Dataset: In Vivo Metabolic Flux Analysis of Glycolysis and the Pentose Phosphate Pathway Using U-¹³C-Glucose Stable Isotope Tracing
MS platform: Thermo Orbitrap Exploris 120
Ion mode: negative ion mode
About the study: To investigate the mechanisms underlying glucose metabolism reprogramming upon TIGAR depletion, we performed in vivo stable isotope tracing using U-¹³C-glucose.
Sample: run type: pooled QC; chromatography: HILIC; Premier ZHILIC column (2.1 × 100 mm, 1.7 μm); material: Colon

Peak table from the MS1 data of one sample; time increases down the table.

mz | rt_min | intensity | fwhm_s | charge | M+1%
486.9995 | 4.75 | 1.3e5 | 3 | 1 | 13
438.0067 | 4.75 | 1.0e5 | 4 | 1 | 38
405.2681 | 4.75 | 1.0e5 | 4 | 1 | 25
484.9991 | 4.75 | 8.9e4 | 3 | - | -
484.0000 | 4.75 | 8.6e4 | 3 | - | -
504.2637 | 4.75 | 8.3e4 | 3 | 1 | 33
481.0019 | 4.75 | 7.1e4 | 3 | 1 | 12
462.0925 | 4.75 | 6.8e4 | 3 | 1 | 19
646.2152 | 4.75 | 5.7e4 | 4 | 2 | 71
404.1674 | 4.75 | 5.5e4 | 3 | 1 | 18
486.0002 | 4.75 | 5.4e4 | 3 | - | -
547.1687 | 4.75 | 4.6e4 | 3 | 1 | 24
517.3747 | 4.75 | 4.0e4 | 3 | 1 | 42
473.2830 | 4.75 | 3.6e4 | 4 | 1 | 37
523.2259 | 4.76 | 2.9e5 | 2 | 1 | 21
463.2044 | 4.76 | 6.3e4 | 3 | 1 | 23
412.9333 | 4.76 | 5.4e4 | 4 | - | -
459.9873 | 4.76 | 4.8e4 | 4 | 1 | 42
411.9350 | 4.76 | 4.1e4 | 18 | - | -
437.0084 | 4.76 | 4.0e4 | 4 | - | -
472.9548 | 4.76 | 3.8e4 | 3 | 1 | 31
417.5712 | 4.77 | 1.5e5 | 4 | 2 | 33
494.9370 | 4.77 | 6.5e4 | 4 | 1 | 33
481.9829 | 4.77 | 6.0e4 | 4 | - | -
399.9792 | 4.77 | 4.9e4 | 12 | - | -
493.9389 | 4.77 | 4.6e4 | 4 | - | -
497.9571 | 4.77 | 3.7e4 | 11 | 1 | 24
541.9924 | 4.77 | 3.3e4 | 4 | 1 | 37
836.1501 | 4.79 | 3.1e4 | 4 | 1 | 29
509.2104 | 4.86 | 3.8e4 | 3 | 1 | 24
438.0069 | 4.88 | 5.2e4 | 3 | - | -
471.9569 | 4.88 | 4.5e4 | 3 | - | -
472.9548 | 4.88 | 4.4e4 | 3 | - | -
437.0086 | 4.88 | 3.8e4 | 3 | - | -
493.9384 | 4.88 | 3.6e4 | 3 | - | -
494.9369 | 4.88 | 3.1e4 | 3 | 1 | 42
542.0702 | 4.91 | 1.0e5 | 3 | 1 | 14
406.1015 | 4.94 | 8.7e4 | 3 | - | -
405.1037 | 4.94 | 4.9e4 | 3 | - | -
465.1246 | 4.94 | 3.9e4 | 3 | - | -
466.1234 | 4.94 | 3.8e4 | 3 | - | -
807.1145 | 4.95 | 1.4e5 | 3 | 1 | 28
442.0781 | 4.95 | 1.2e5 | 3 | 1 | 27
1001.1702 | 4.95 | 3.9e4 | 2 | 1 | 67
873.1406 | 4.95 | 3.1e4 | 3 | - | -
890.9761 | 4.95 | 3.0e4 | 3 | 1 | 47
804.0941 | 4.95 | 3.1e5 | 2 | 1 | 50
711.0010 | 4.95 | 2.4e5 | 3 | 1 | 40
676.0646 | 4.95 | 2.3e5 | 3 | 1 | 25
692.0391 | 4.95 | 2.3e5 | 3 | 1 | 20
803.0960 | 4.95 | 1.9e5 | 3 | - | -
726.9752 | 4.95 | 1.3e5 | 3 | 1 | 48
710.0029 | 4.95 | 1.3e5 | 3 | - | -
769.1553 | 4.95 | 1.3e5 | 3 | 1 | 31
791.1391 | 4.95 | 1.2e5 | 3 | 1 | 29
654.0706 | 4.95 | 9.5e4 | 3 | 1 | 40
774.0405 | 4.95 | 8.7e4 | 3 | 1 | 24
826.0762 | 4.95 | 8.6e4 | 3 | 1 | 49
600.5387 | 4.95 | 8.1e4 | 2 | 2 | 48
664.9749 | 4.95 | 7.9e4 | 3 | 1 | 32
632.0204 | 4.95 | 7.8e4 | 3 | 1 | 22
808.9767 | 4.95 | 7.4e4 | 3 | 1 | 61
758.0661 | 4.95 | 7.2e4 | 4 | 1 | 31
616.0435 | 4.95 | 7.1e4 | 3 | 1 | 21
725.9769 | 4.95 | 6.8e4 | 3 | - | -
744.9391 | 4.95 | 6.8e4 | 3 | - | -
708.0126 | 4.95 | 5.8e4 | 3 | 1 | 18
602.0489 | 4.95 | 5.8e4 | 3 | 2 | 54
688.0208 | 4.95 | 5.6e4 | 3 | 1 | 24
909.0669 | 4.95 | 5.3e4 | 3 | - | -
504.2629 | 4.95 | 5.3e4 | 3 | 1 | 31
670.0485 | 4.95 | 5.1e4 | 3 | 1 | 24
761.2472 | 4.95 | 4.9e4 | 3 | 1 | 43
842.0510 | 4.95 | 4.8e4 | 3 | 1 | 50
785.1284 | 4.95 | 4.7e4 | 2 | 1 | 39
522.0472 | 4.95 | 4.6e4 | 3 | - | -
605.1960 | 4.95 | 4.4e4 | 3 | 1 | 34
600.0392 | 4.95 | 4.4e4 | 2 | - | -
908.0745 | 4.95 | 4.2e4 | 3 | - | -
672.0052 | 4.95 | 4.2e4 | 2 | - | -
583.0633 | 4.95 | 4.1e4 | 2 | 2 | 80
622.5186 | 4.95 | 4.1e4 | 3 | 2 | 68
825.0814 | 4.95 | 4.0e4 | 2 | - | -
790.0153 | 4.95 | 4.0e4 | 4 | 1 | 39
889.1164 | 4.95 | 4.0e4 | 3 | 1 | 33
924.0526 | 4.95 | 3.6e4 | 3 | 1 | 73
856.0433 | 4.95 | 3.5e4 | 4 | 1 | 34
594.5626 | 4.95 | 3.4e4 | 2 | - | -
699.0763 | 4.95 | 3.3e4 | 2 | - | -
859.1466 | 4.95 | 3.3e4 | 2 | - | -
786.0877 | 4.95 | 3.3e4 | 3 | - | -
881.1256 | 4.95 | 3.3e4 | 2 | - | -
714.0241 | 4.95 | 3.0e4 | 3 | - | -
1028.4517 | 4.96 | 1.2e5 | 3 | 1 | 48
793.0031 | 4.96 | 9.6e4 | 3 | 1 | 45
973.1661 | 4.96 | 8.3e4 | 3 | 1 | 36
745.9362 | 4.96 | 7.8e4 | 3 | 1 | 58
509.2099 | 4.96 | 5.9e4 | 4 | 1 | 25
792.0064 | 4.96 | 5.7e4 | 3 | - | -
1008.1047 | 4.96 | 4.6e4 | 3 | 1 | 70
